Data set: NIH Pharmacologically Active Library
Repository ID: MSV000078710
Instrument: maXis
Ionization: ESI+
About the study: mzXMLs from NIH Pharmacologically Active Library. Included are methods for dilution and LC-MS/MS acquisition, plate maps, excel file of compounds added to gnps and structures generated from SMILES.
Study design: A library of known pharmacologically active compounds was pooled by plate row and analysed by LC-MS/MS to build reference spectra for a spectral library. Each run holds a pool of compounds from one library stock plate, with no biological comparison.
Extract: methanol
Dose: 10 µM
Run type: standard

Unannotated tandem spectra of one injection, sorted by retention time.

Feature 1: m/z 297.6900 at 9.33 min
[{144.9624, 1000} {234.9870, 944} {158.9284, 938} {162.9733, 789} {186.9227, 783} {216.9827, 751} {126.9543, 702} {232.9230, 466} {140.9170, 453} {198.9744, 453} {214.9151, 453} {176.9347, 391} {253.0264, 366} {162.9404, 348} {110.9750, 335} {98.9573, 323} {204.9337, 323} {261.1707, 323} {112.9235, 317} {114.9888, 311} {261.9948, 304} {188.9351, 292}]

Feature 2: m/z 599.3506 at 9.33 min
[{234.9949, 1000} {385.1719, 711} {253.0068, 562} {216.9833, 535} {599.3585, 455} {599.3510, 422} {144.9611, 412} {386.1712, 379} {126.9548, 292} {198.9697, 292} {162.9744, 279} {250.9327, 272} {243.1601, 269} {229.7988, 233} {532.7679, 226} {128.9434, 203} {143.0036, 199} {300.2708, 193} {581.3300, 193} {323.2327, 189} {534.7361, 186} {66.8987, 179}]

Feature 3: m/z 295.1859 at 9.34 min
[{214.9199, 1000} {144.9630, 761} {158.9255, 603} {126.9537, 486} {140.9155, 437} {198.9839, 373} {216.9808, 336} {156.8923, 320} {162.9716, 263} {184.8563, 243} {240.1628, 243} {145.9125, 211} {266.9308, 211} {235.1461, 202} {180.9838, 198} {225.1850, 194} {53.0722, 190} {137.9320, 190} {230.8714, 190} {112.9232, 186} {186.9359, 186} {234.9919, 186}]

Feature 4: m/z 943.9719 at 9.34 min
[{214.9189, 1000} {310.7384, 570} {344.8769, 509} {388.8134, 509} {236.9595, 482} {324.0670, 474} {935.9872, 465} {492.8681, 421} {478.8339, 404} {384.0985, 395} {385.1915, 395} {599.3726, 377} {186.9269, 368} {445.8512, 368} {846.6848, 368} {443.9578, 360} {140.9191, 351} {697.6908, 351} {399.1361, 333} {755.3351, 333} {194.8935, 324} {246.8653, 324}]

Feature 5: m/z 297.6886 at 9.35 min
[{144.9627, 1000} {216.9831, 868} {158.9274, 626} {234.9981, 494} {126.9547, 388} {176.9421, 381} {186.9214, 326} {140.9174, 308} {198.9706, 275} {96.9245, 260} {214.9148, 231} {133.0070, 220} {217.9855, 212} {197.8835, 209} {233.9268, 201} {54.9932, 190} {162.9720, 190} {164.9690, 187} {180.9896, 187} {110.9797, 179} {112.9235, 176} {158.8906, 172}]

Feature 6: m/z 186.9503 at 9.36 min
[{98.9593, 1000} {116.9736, 611} {120.0242, 519} {122.0388, 509} {114.9589, 491} {105.9471, 454} {182.9103, 435} {118.9764, 417} {158.9257, 407} {84.9633, 398} {118.9461, 398} {103.9590, 380} {119.9545, 361} {158.0963, 352} {106.9554, 333} {156.0930, 333} {101.9596, 296} {159.0964, 167}]

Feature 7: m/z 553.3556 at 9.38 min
[{232.9228, 1000} {133.9698, 890} {214.9164, 780} {438.3889, 780} {447.7272, 725} {380.8596, 659} {491.2253, 626} {403.2900, 593} {190.0171, 571} {451.9426, 561} {119.9522, 527} {249.9267, 527} {310.8715, 527} {287.1321, 517} {326.8424, 505} {232.9566, 494} {163.0266, 483} {476.2977, 472} {478.7639, 461} {551.4006, 461} {236.9593, 450} {356.2065, 450}]

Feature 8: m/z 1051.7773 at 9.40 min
[{537.3918, 1000} {538.3958, 413} {539.3948, 191} {540.3832, 95} {1012.4284, 78} {899.7480, 69} {848.2896, 64} {463.2957, 62} {645.9966, 62} {488.4284, 61} {538.5260, 58} {938.9427, 58} {197.0109, 56} {357.6582, 56} {664.7009, 56} {421.8659, 55} {309.1510, 54} {420.3914, 54} {736.7049, 54} {520.7902, 52} {540.4194, 52} {802.0737, 52}]

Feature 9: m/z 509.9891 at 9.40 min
[{214.9174, 1000} {321.2782, 670} {97.9737, 585} {308.7696, 564} {311.7779, 564} {159.9788, 553} {264.8568, 542} {323.3507, 511} {475.2604, 511} {436.3287, 500} {448.7725, 500} {313.9605, 489} {318.7822, 489} {413.8346, 489} {481.2410, 479} {200.1438, 468} {286.8322, 468} {176.9382, 458} {216.1293, 447} {348.8969, 447} {181.9855, 436} {201.9613, 436}]

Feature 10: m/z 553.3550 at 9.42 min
[{551.3459, 1000} {117.9616, 721} {459.7679, 549} {530.7298, 514} {281.3404, 496} {143.0939, 478} {423.7688, 450} {214.9128, 441} {313.1673, 441} {433.8542, 441} {330.9465, 432} {363.9186, 432} {223.9708, 423} {343.7298, 423} {349.3319, 406} {467.7875, 406} {178.9959, 396} {400.0948, 387} {447.1462, 378} {504.2670, 369} {193.8832, 360} {427.2957, 360}]

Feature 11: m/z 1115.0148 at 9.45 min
[{194.0337, 1000} {196.0305, 786} {539.4267, 264} {192.0280, 260} {897.9514, 215} {204.0228, 192} {195.0387, 184} {206.0250, 184} {504.1641, 169} {193.8223, 165} {195.0629, 165} {913.7421, 149} {116.9800, 146} {138.9412, 146} {178.0226, 146} {262.0139, 142} {234.0119, 138} {583.6113, 138} {538.4102, 134} {122.8999, 130} {922.0165, 119} {197.0387, 107}]

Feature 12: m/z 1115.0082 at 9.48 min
[{196.0325, 1000} {194.0325, 897} {1020.6776, 270} {316.1220, 199} {1004.2747, 188} {113.0695, 177} {160.9671, 174} {204.0376, 170} {172.9995, 167} {197.0359, 167} {192.0196, 152} {174.0115, 149} {195.0422, 149} {517.1806, 145} {54.9562, 142} {148.9769, 142} {984.6041, 138} {176.0285, 131} {315.1393, 128} {943.3386, 128} {221.9825, 121} {925.7542, 121}]

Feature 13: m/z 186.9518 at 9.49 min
[{118.9433, 1000} {126.9655, 632} {97.9707, 480} {173.8696, 424} {155.0576, 408} {105.0698, 400} {147.9485, 376} {181.9181, 376} {100.9285, 360} {170.0927, 360} {176.9273, 360} {122.9660, 344} {105.9469, 336} {143.0748, 328} {113.9706, 320} {137.0286, 312} {156.0602, 312} {118.9667, 296} {96.9361, 288} {161.9964, 280} {103.9548, 272} {152.9482, 240}]

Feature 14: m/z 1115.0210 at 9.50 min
[{194.0338, 1000} {196.0314, 577} {192.0168, 163} {168.0069, 91} {796.8107, 89} {876.0654, 78} {106.9367, 74} {197.0354, 74} {204.0312, 74} {195.0516, 73} {178.0118, 69} {197.0749, 67} {83.0096, 65} {819.5509, 64} {990.3950, 64} {316.1079, 60} {176.0204, 56} {288.9221, 56} {922.0327, 56} {174.0061, 54} {875.7119, 54} {1096.3518, 54}]

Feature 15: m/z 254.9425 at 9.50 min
[{167.9163, 1000} {183.9101, 879} {165.9095, 546} {159.1188, 463} {200.8650, 463} {158.9266, 435} {223.9051, 435} {171.1002, 426} {107.0829, 417} {132.9013, 417} {235.8696, 417} {221.9259, 407} {140.9212, 398} {168.9240, 398} {198.1101, 389} {226.8573, 389} {195.9204, 380} {196.8598, 380} {163.9019, 370} {215.9126, 370} {146.8997, 361} {160.9030, 361}]

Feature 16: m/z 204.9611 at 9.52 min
[{120.9570, 1000} {101.9474, 831} {197.0135, 800} {105.0127, 754} {123.0963, 723} {145.9243, 677} {176.9326, 646} {141.9533, 600} {107.0891, 569} {143.9666, 569} {170.9764, 554} {124.9516, 539} {192.8866, 539} {100.9270, 508} {180.9262, 492} {143.0391, 446} {148.9792, 400} {178.9851, 400}]

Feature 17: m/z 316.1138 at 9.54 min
[{260.0574, 1000} {262.9005, 504} {163.1083, 437} {166.9715, 420} {237.8763, 420} {79.9625, 403} {154.0654, 403} {261.0385, 403} {163.9096, 386} {197.0806, 361} {218.8678, 353} {273.8986, 353} {182.9371, 344} {273.0692, 344} {133.9037, 336} {109.9525, 328} {141.0253, 328} {112.9996, 319} {145.9196, 319} {262.0525, 319} {99.0384, 311} {214.8699, 302}]

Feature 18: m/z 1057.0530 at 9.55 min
[{943.9766, 1000} {149.1008, 507} {129.1038, 362} {542.8668, 355} {910.7601, 355} {841.2543, 333} {136.0760, 326} {520.8760, 312} {573.9482, 312} {684.5826, 290} {756.6642, 261} {538.4055, 239} {586.7600, 239} {1009.9149, 232} {654.5941, 225} {724.6743, 225} {936.2299, 225} {944.0781, 225} {960.7365, 225} {867.8553, 210} {945.0447, 210} {323.1859, 203}]

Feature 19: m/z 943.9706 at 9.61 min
[{755.0773, 1000} {722.2972, 903} {140.9733, 839} {352.4038, 822} {218.0676, 742} {836.8496, 709} {923.0187, 693} {921.9849, 677} {575.6375, 645} {639.8088, 645} {742.1274, 645} {253.2447, 629} {727.1089, 548} {733.5743, 548} {858.9015, 548} {866.3256, 532} {683.6352, 516} {720.5865, 484} {828.9170, 452} {651.7302, 419} {726.9318, 403} {610.6221, 339}]

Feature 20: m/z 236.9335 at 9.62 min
[{160.9068, 1000} {165.9015, 912} {161.9812, 648} {198.9347, 637} {106.9759, 604} {178.9266, 604} {133.9221, 583} {158.9181, 561} {185.8723, 549} {192.9365, 549} {168.9295, 527} {149.9039, 517} {186.9376, 505} {145.0170, 472} {194.9433, 461} {235.2314, 461} {196.9046, 450} {216.9522, 428} {154.9660, 406} {76.9445, 396} {134.9190, 374} {182.0847, 374}]

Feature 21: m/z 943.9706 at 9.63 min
[{943.9718, 1000} {719.8222, 600} {922.0287, 578} {723.7257, 556} {762.6487, 544} {215.8365, 489} {629.7390, 467} {378.2767, 444} {582.6782, 444} {708.9750, 444} {793.5609, 444} {770.4628, 411} {329.1418, 400} {654.3797, 400} {758.7456, 400} {915.2219, 400} {454.1808, 389} {720.8853, 389} {724.6738, 389} {679.0213, 378} {755.4597, 367} {777.5284, 367}]

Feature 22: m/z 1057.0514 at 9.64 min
[{943.9883, 1000} {136.0680, 818} {853.5718, 465} {726.6790, 404} {873.8163, 404} {892.4479, 404} {597.5992, 364} {843.5414, 364} {927.6740, 364} {604.7681, 344} {783.8293, 333} {385.2260, 323} {538.3681, 323} {842.4550, 263} {729.6492, 252} {842.2239, 242} {259.0548, 232} {703.9281, 232} {858.7084, 222} {931.9467, 212} {944.0621, 212} {566.2633, 202}]

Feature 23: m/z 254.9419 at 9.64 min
[{167.9142, 1000} {165.9007, 918} {183.9150, 459} {208.9361, 437} {122.0804, 407} {204.9476, 407} {139.0396, 385} {185.9238, 385} {160.9077, 370} {181.9208, 363} {185.1132, 363} {167.0845, 333} {171.1013, 333} {200.9130, 333} {227.0132, 333} {149.9087, 326} {120.9504, 319} {166.9199, 304} {189.1017, 304} {218.9384, 296} {132.9081, 281} {250.8398, 274}]

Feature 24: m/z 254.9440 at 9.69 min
[{183.9088, 1000} {134.9952, 581} {156.0257, 562} {132.9059, 505} {150.9731, 467} {133.8990, 438} {184.9183, 438} {196.9129, 419} {213.9867, 419} {170.9530, 409} {143.0320, 400} {152.0609, 400} {167.9167, 390} {168.9214, 390} {213.9273, 390} {149.9059, 381} {188.9403, 371} {185.1214, 362} {197.9841, 362} {204.9392, 352} {205.9005, 352} {166.9097, 343}]

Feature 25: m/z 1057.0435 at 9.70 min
[{943.9728, 1000} {897.5162, 623} {859.5611, 510} {429.2110, 479} {506.2803, 459} {136.0705, 449} {406.0327, 418} {888.6713, 408} {629.7897, 388} {780.4236, 388} {983.9111, 357} {884.5997, 347} {936.9308, 347} {893.2578, 337} {777.8568, 326} {1005.8207, 326} {632.9404, 316} {739.7222, 306} {861.5580, 296} {993.9759, 296} {944.0236, 286} {733.6771, 275}]

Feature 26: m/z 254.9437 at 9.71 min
[{234.9507, 1000} {183.9174, 733} {165.0661, 650} {64.9561, 542} {141.0982, 458} {113.9686, 408} {175.9308, 400} {185.9565, 375} {203.9376, 375} {198.9308, 358} {167.9112, 342} {199.8651, 342} {177.9137, 333} {160.9065, 325} {159.9083, 317} {120.9527, 308} {196.8824, 292} {156.8947, 283} {172.1080, 283} {149.9040, 275} {195.9089, 275} {186.0163, 258}]

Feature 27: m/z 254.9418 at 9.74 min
[{167.9193, 1000} {183.9198, 451} {198.0458, 428} {198.9207, 384} {203.9063, 376} {167.0873, 368} {141.9890, 361} {98.0229, 346} {130.9923, 346} {178.9267, 346} {210.0944, 346} {137.1709, 323} {165.0661, 301} {234.9507, 293} {165.8981, 286} {213.9198, 271} {135.9335, 263} {140.9355, 263} {126.9419, 248} {168.9241, 248} {101.0151, 241} {149.9040, 218}]

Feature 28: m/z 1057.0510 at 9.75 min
[{943.9894, 1000} {212.0926, 479} {950.9338, 469} {712.5838, 459} {827.1529, 428} {136.0704, 418} {615.3726, 367} {839.0793, 367} {930.9390, 367} {945.0018, 367} {1011.9906, 357} {581.7469, 326} {781.5801, 326} {120.9833, 316} {943.7357, 286} {683.6612, 255} {765.0972, 255} {868.8934, 255} {778.4894, 245} {917.1323, 224} {977.9014, 184} {918.5071, 163}]

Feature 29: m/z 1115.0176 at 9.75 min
[{194.0370, 1000} {196.0312, 611} {195.0391, 410} {152.1862, 221} {49.9933, 217} {145.1872, 213} {769.2538, 193} {850.5286, 184} {301.1299, 180} {950.7927, 180} {890.6716, 164} {44.9203, 160} {142.1455, 152} {371.9972, 152} {965.9627, 148} {150.9879, 143} {221.9943, 143} {178.0252, 135} {923.5327, 127} {1034.5610, 123} {176.0258, 119} {170.0616, 115}]

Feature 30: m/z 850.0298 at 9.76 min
[{807.9833, 1000} {693.1289, 455} {331.2578, 420} {531.2479, 402} {655.9646, 393} {565.7428, 375} {707.7783, 366} {650.7194, 348} {146.9866, 330} {437.9347, 330} {791.0123, 330} {553.7164, 322} {461.9767, 312} {319.9344, 303} {707.9318, 303} {727.6027, 303} {809.0100, 295} {248.9051, 277} {702.0288, 277} {742.0298, 277} {676.9487, 259} {627.2146, 241}]

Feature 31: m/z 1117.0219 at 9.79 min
[{194.0351, 1000} {196.0349, 284} {204.0256, 226} {808.5403, 198} {150.1477, 179} {827.0958, 179} {807.2731, 175} {149.9234, 171} {178.0172, 167} {270.9552, 167} {199.1032, 152} {176.0208, 148} {835.2383, 148} {1026.8804, 148} {195.0350, 144} {226.9474, 144} {107.8547, 140} {202.0064, 140} {790.5031, 136} {369.2614, 132} {197.0415, 125} {890.0659, 125}]

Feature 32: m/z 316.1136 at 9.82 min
[{260.0570, 1000} {132.0789, 376} {178.0811, 315} {126.0085, 300} {156.0507, 300} {244.0991, 284} {196.0666, 254} {155.0132, 249} {216.0444, 249} {256.9164, 249} {105.0373, 244} {217.0754, 239} {158.9243, 228} {218.0560, 228} {232.0765, 228} {261.0547, 228} {107.0871, 223} {204.0598, 223} {176.8587, 213} {263.0556, 213} {95.0815, 203} {105.0679, 198}]

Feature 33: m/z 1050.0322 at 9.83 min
[{129.0540, 1000} {124.9984, 425} {114.0919, 400} {514.2518, 342} {874.2469, 333} {719.7003, 317} {1005.9597, 300} {749.7600, 267} {944.9962, 258} {538.4704, 250} {893.1270, 242} {928.9972, 233} {882.9135, 225} {1044.6821, 225} {888.6299, 208} {591.2914, 175} {597.9601, 175} {1006.0860, 175} {130.1622, 158} {967.5290, 150} {954.0427, 142} {767.4723, 117}]

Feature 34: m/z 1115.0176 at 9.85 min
[{194.0353, 1000} {196.0334, 394} {212.0057, 161} {77.0912, 148} {198.0851, 148} {543.9573, 148} {992.0126, 145} {743.1365, 139} {835.6642, 136} {204.0314, 126} {195.0295, 120} {337.1086, 120} {79.9483, 107} {80.0462, 104} {902.6335, 95} {941.9809, 88} {944.0112, 85} {68.9888, 79} {932.4277, 73} {1003.4990, 47}]

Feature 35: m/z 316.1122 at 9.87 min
[{260.0549, 1000} {231.0466, 565} {237.8732, 556} {114.0143, 545} {262.0525, 535} {105.0760, 525} {156.0084, 525} {276.0373, 515} {260.9324, 465} {202.0432, 434} {105.0475, 424} {119.0796, 404} {196.0684, 404} {228.8975, 404} {257.0612, 404} {107.0521, 394} {147.0748, 384} {277.8922, 384} {128.0116, 374} {126.0110, 364} {154.0144, 364} {211.9709, 364}]

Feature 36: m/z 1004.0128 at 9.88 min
[{943.9691, 1000} {258.7251, 587} {707.6141, 500} {157.0867, 489} {812.3025, 446} {945.0042, 435} {819.2836, 413} {171.0572, 391} {645.6116, 370} {761.9788, 359} {516.8184, 348} {528.2061, 326} {923.0308, 326} {902.8664, 315} {661.8605, 304} {808.5062, 250} {863.4749, 239} {922.0151, 239} {816.6821, 196} {945.1425, 185} {569.7502, 174} {624.6999, 130}]

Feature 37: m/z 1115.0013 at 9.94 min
[{194.0329, 1000} {196.0325, 639} {907.5320, 367} {104.9639, 329} {58.9482, 310} {637.0784, 304} {52.0189, 291} {109.8962, 291} {195.0410, 291} {174.0667, 266} {176.0127, 266} {204.0257, 240} {120.9768, 215} {913.4657, 203} {917.5609, 203} {510.6204, 196} {971.7623, 184} {908.5516, 171} {649.0607, 139} {193.1164, 127} {789.9664, 120} {1045.8921, 114}]

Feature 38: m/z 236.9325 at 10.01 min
[{168.9291, 1000} {49.9482, 514} {160.9038, 504} {174.9868, 504} {198.9205, 459} {165.9083, 450} {132.9517, 406} {150.9168, 406} {166.9019, 406} {156.9743, 396} {152.9211, 387} {179.9129, 369} {177.9188, 360} {186.9320, 360} {133.0229, 342} {132.9035, 324} {208.9245, 324} {158.9129, 315} {178.9131, 315} {183.9046, 306} {195.9142, 243} {225.8391, 243}]
